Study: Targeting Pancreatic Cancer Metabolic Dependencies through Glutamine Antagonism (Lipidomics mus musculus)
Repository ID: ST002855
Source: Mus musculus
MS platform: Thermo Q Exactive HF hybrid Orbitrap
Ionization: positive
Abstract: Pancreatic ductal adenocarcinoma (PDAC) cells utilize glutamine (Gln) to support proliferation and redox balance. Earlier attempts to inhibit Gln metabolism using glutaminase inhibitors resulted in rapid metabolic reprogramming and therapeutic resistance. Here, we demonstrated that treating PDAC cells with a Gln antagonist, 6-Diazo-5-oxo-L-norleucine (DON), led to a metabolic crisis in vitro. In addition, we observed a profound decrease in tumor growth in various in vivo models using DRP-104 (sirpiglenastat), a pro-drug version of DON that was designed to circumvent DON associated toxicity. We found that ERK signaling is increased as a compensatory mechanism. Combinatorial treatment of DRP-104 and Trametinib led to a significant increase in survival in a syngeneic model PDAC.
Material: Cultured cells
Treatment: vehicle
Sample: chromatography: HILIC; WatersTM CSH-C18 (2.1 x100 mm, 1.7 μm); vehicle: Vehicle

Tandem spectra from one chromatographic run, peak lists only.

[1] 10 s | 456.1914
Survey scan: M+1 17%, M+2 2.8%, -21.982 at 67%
257.3061:2 303.8793:2 407.1082:2 456.1926:100

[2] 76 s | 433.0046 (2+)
104.9928:85 111.0439:3 155.0709:8 186.9956:40 268.9986:100 351.0037:3

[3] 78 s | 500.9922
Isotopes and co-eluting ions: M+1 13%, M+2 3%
51.9330:4 90.9772:4 104.9928:100 172.9800:7 186.9956:63 254.9822:19 268.9984:43 303.8180:5 336.9861:6 351.0004:7 418.9890:41 433.0056:20 438.8745:5 500.9863:4

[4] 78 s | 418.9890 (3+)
90.9771:3 104.9928:100 116.7518:4 148.1002:3 172.9800:18 186.9955:82 189.4827:4 254.9829:54 268.9987:74 485.8210:4 741.6863:4 753.3607:4

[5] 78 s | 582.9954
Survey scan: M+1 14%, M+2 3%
63.0928:4 88.0349:4 90.9772:5 104.9928:100 172.9805:7 186.9955:83 254.9829:15 268.9985:39 351.0037:6 418.9890:36 433.0063:27 500.9945:29 515.0082:8

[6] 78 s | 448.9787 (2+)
55.9699:3 62.4592:3 68.3171:4 104.9928:10 120.9665:21 135.0023:4 186.9944:6 200.6747:4 202.9695:28 268.9991:6 284.9723:100 303.8217:5 357.1823:3 366.9726:5

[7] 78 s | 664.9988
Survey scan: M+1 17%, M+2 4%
86.8683:5 90.9770:5 104.9929:61 172.9797:9 186.9957:100 192.8754:4 192.9494:5 254.9819:10 268.9989:26 418.9868:10 433.0042:20 500.9931:65 515.0080:43 563.5480:5

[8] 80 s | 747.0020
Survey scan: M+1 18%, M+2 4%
104.9928:72 186.9957:100 241.0751:22 268.9986:41 303.8221:21 500.9904:38 514.8455:19 515.0086:38 549.6935:18 582.9960:20

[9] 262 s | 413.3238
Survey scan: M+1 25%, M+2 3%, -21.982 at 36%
63.9594:1 129.8949:2 346.7216:1 401.9941:1 413.3241:100

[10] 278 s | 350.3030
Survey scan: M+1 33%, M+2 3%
68.8502:2 73.5893:2 73.7648:2 77.0806:1 95.7048:2 108.1789:2 111.2021:2 120.4789:2 133.9478:2 186.5741:2 350.3030:100

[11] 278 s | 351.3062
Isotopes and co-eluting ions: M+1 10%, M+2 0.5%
55.7942:2 78.5103:2 175.6134:2 193.6936:2 303.8645:2 351.3065:100

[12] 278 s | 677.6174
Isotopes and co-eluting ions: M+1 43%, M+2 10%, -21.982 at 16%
350.3029:100

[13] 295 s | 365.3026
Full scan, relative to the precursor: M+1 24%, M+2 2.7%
125.8681:1 133.9461:2 152.8806:2 303.8152:2 304.6671:2 365.3028:100

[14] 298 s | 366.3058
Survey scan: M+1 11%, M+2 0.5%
63.8649:2 102.4424:2 147.8064:2 178.3303:2 197.4575:2 240.1929:2 320.1974:2 366.3062:100

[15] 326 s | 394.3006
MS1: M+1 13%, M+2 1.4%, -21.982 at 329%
54.4409:1 70.2462:1 144.3769:1 245.0197:2 377.5524:2 394.3013:100

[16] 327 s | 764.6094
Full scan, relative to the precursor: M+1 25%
55.0578:4 93.0634:4 222.0300:5 393.2977:100 394.3014:79 455.6973:4 668.7736:5

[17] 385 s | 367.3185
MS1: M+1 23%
50.1278:1 54.5532:2 60.1947:2 61.3951:2 76.5629:2 117.7347:2 367.3187:100

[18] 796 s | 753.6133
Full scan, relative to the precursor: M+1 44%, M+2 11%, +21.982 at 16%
60.0817:7 71.0737:8 86.0971:33 98.9847:12 104.1075:2 125.0001:21 184.0735:100 753.6144:63

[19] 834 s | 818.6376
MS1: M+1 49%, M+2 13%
60.0817:4 60.9015:3 64.8892:3 71.0737:9 86.0972:35 98.9846:13 112.1381:3 125.0001:18 148.0492:3 184.0735:100 760.5860:93

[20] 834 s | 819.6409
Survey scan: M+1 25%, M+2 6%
60.0817:5 71.0738:8 71.0846:3 86.0973:29 98.9851:13 125.0003:28 184.0736:96 185.0766:9 760.5746:4 761.5891:100

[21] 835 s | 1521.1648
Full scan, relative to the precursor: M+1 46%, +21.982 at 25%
125.0002:18 184.0735:68 185.0767:4 1521.1672:100

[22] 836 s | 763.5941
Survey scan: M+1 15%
84.0469:10 86.0970:39 98.9851:15 125.0001:36 158.0504:10 184.0738:100 185.0771:36 186.0779:32 249.0839:10 303.8204:22 734.3391:12 763.5898:75

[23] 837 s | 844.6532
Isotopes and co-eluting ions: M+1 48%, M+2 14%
60.0817:5 71.0736:6 86.0971:31 98.9848:8 104.1078:2 125.0003:19 184.0736:100 723.6381:2 786.6015:77

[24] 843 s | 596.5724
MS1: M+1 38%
50.1514:4 59.0612:100 77.3944:6 107.1659:5 139.2735:5 140.7572:5 302.4045:6 303.8178:5

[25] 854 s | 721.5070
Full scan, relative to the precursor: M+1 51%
59.0612:100 721.5050:29

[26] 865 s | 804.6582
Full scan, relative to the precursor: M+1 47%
60.0817:4 71.0738:9 86.0972:26 98.9848:9 121.8738:3 125.0002:27 184.0735:100 303.8180:6 364.1156:3 635.3195:4 672.9751:3 746.6064:97 771.0695:4

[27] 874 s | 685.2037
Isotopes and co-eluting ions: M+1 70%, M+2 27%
52.0226:2 73.0476:23 79.9343:2 91.0580:51 100.0429:3 114.0738:20 139.8303:3 167.0555:12 216.9474:3 225.0438:8 227.0227:6 239.0951:7 240.0962:4 285.0103:6 299.0619:3 309.2265:3 311.0341:3 356.0728:6 359.0275:13 360.0296:10 367.2748:3 429.0871:5 430.0911:9 545.8263:3 652.1516:4 685.2049:100

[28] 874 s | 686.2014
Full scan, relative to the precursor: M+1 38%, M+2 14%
71.0910:2 73.0475:20 91.0580:35 93.0555:4 114.0738:23 149.0448:2 167.0559:8 212.9890:2 214.2691:2 217.1586:3 219.1178:2 225.0438:7 227.0212:3 227.0428:3 237.9231:3 239.0965:7 285.0095:4 286.0087:3 355.0670:3 359.0298:4 360.0325:3 361.0268:12 429.0877:4 431.0905:10 686.2031:100

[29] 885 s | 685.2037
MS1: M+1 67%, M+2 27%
73.0477:17 91.0580:45 92.0572:3 114.0738:22 143.9611:3 167.0561:8 195.7678:3 225.0439:8 226.0425:4 227.0201:5 239.0956:7 240.0957:4 269.9786:3 285.0101:6 299.0549:3 356.7030:3 359.0287:11 360.0309:10 429.0891:6 430.0898:8 446.7221:3 526.9675:3 574.9355:3 685.2051:100

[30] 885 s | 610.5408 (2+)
55.0550:41 57.0345:12 57.0706:16 67.0548:28 69.0705:32 81.0705:27 83.0860:25 93.0702:12 94.7142:7 95.0859:21 97.1018:15 103.4474:7 104.2893:7 109.1012:11 121.1013:16 123.1173:8 135.1167:9 154.6008:7 311.2585:100 339.2899:100 356.3156:9 449.9308:8 575.5031:87 593.5062:8

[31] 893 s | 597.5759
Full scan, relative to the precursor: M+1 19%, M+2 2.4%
59.0612:100 60.0645:3 382.3868:2 499.1034:3 538.5179:3

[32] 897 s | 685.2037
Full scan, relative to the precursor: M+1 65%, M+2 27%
60.0780:3 61.0111:3 73.0477:20 91.0580:47 114.0737:25 115.0742:3 167.0556:12 168.0553:4 190.0718:3 204.1647:4 225.0432:8 227.0221:9 239.0956:7 268.9795:4 285.0117:5 290.8579:3 300.0639:5 356.0675:4 359.0292:13 360.0296:13 367.4490:4 401.7400:4 429.0882:7 430.0890:12 487.3924:3 685.2047:100

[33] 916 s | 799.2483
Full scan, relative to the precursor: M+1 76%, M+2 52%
59.0612:100 406.0716:2 711.8261:2

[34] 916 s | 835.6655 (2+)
62.1940:1 69.3148:1 71.0737:4 81.9901:1 86.0972:14 104.1274:1 104.2793:1 105.3674:1 144.7167:1 146.9820:9 148.6680:1 178.3270:1 196.9483:1 202.4792:1 250.0284:1 300.5182:1 438.5939:1 453.0023:1 612.6119:1 652.6042:9 776.5954:3 835.6674:100

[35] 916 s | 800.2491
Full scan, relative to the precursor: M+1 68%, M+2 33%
59.0612:100 93.0210:2 172.0951:3 184.0733:6 687.8908:3

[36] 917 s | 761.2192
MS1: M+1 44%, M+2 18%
62.0902:5 73.0475:18 91.0579:49 92.0568:8 114.0736:19 167.0554:12 224.7426:6 227.0207:6 239.0958:6 287.9989:6 299.0618:13 300.0627:11 301.0594:9 354.9563:6 506.1087:7 621.1996:6 761.2213:100

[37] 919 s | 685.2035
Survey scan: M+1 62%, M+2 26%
73.0475:25 91.0580:54 114.0738:24 149.9573:3 167.0556:8 168.0561:4 221.0810:3 225.0425:12 227.0224:5 227.7854:3 239.0961:7 240.0961:4 285.0092:4 299.0624:5 356.0728:5 359.0289:9 360.0294:14 429.0929:4 430.0916:11 632.9331:3 685.2048:100

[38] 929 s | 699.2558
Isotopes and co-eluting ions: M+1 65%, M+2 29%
73.0477:55 91.0581:96 93.0248:12 108.9419:9 114.0736:41 154.0758:9 167.0556:55 168.0559:12 221.0846:23 225.0429:79 226.0431:31 227.0218:40 239.0952:95 240.0957:41 295.1027:32 296.1049:27 299.0623:34 300.0613:29 369.1217:33 370.1216:27 444.1431:16 682.2271:27 699.2604:100

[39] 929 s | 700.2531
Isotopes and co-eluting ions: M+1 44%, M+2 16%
73.0475:41 91.0579:94 114.0737:39 167.0558:39 221.0854:23 225.0442:59 226.0448:18 227.0212:22 228.0235:11 239.0953:90 240.0956:16 241.0935:30 295.1036:34 296.1017:14 297.1032:14 299.0635:25 301.0589:35 369.1222:28 370.1236:19 371.1198:32 554.3508:14 672.1385:11 683.2238:24 700.2567:100

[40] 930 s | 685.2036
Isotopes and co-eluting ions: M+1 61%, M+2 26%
72.9030:4 73.0474:21 91.0580:48 114.0738:20 167.0556:11 199.0913:4 214.8251:4 225.0432:9 226.0437:6 239.0954:8 272.7432:4 285.0090:5 286.0078:5 356.0699:4 359.0294:13 360.0292:12 405.0691:4 430.0887:9 685.2039:100

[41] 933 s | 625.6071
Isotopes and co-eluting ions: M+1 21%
59.0612:100 60.0647:7 329.0339:3 566.5472:3

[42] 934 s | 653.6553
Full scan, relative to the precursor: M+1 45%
88.1127:100 281.7018:2

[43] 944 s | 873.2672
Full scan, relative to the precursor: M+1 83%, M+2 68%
65.8875:51 78.9725:53 139.0135:52 171.9824:54 303.8654:100 418.3428:61 517.8279:61

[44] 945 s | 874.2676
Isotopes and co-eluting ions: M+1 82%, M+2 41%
93.0194:46 158.8362:43 207.1887:48 303.8190:100 539.5311:53 874.2629:74

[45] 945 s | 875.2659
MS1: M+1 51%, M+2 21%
75.3424:91 92.2061:82 98.7591:84 105.2727:94 127.9617:83 166.0638:100 488.4722:96

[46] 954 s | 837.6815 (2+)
61.4220:1 67.0552:1 69.6581:1 71.0737:5 78.5562:1 86.0970:15 139.1983:1 146.9818:11 176.5665:1 185.3360:1 497.8242:1 654.6196:9 778.6046:4 837.6822:100

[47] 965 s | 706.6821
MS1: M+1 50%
59.0612:100 303.8604:2

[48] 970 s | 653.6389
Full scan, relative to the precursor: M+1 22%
50.4286:5 59.0612:100 74.4622:7 74.4758:6 225.2372:7 286.5499:6

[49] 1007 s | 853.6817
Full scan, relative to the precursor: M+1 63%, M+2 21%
60.3503:59 107.8546:67 303.8145:100 309.8521:68

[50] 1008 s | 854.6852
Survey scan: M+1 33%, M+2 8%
70.9164:79 116.1316:87 133.9444:92 150.0121:100

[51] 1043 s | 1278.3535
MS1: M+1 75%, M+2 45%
91.0578:8 114.0736:11 167.0556:7 225.0422:10 239.0950:14 285.0088:7 299.0621:13 355.0703:13 357.0659:4 359.0280:6 429.0875:6 503.1010:4 1085.8103:4 1119.2542:4 1261.3285:6 1278.3541:100
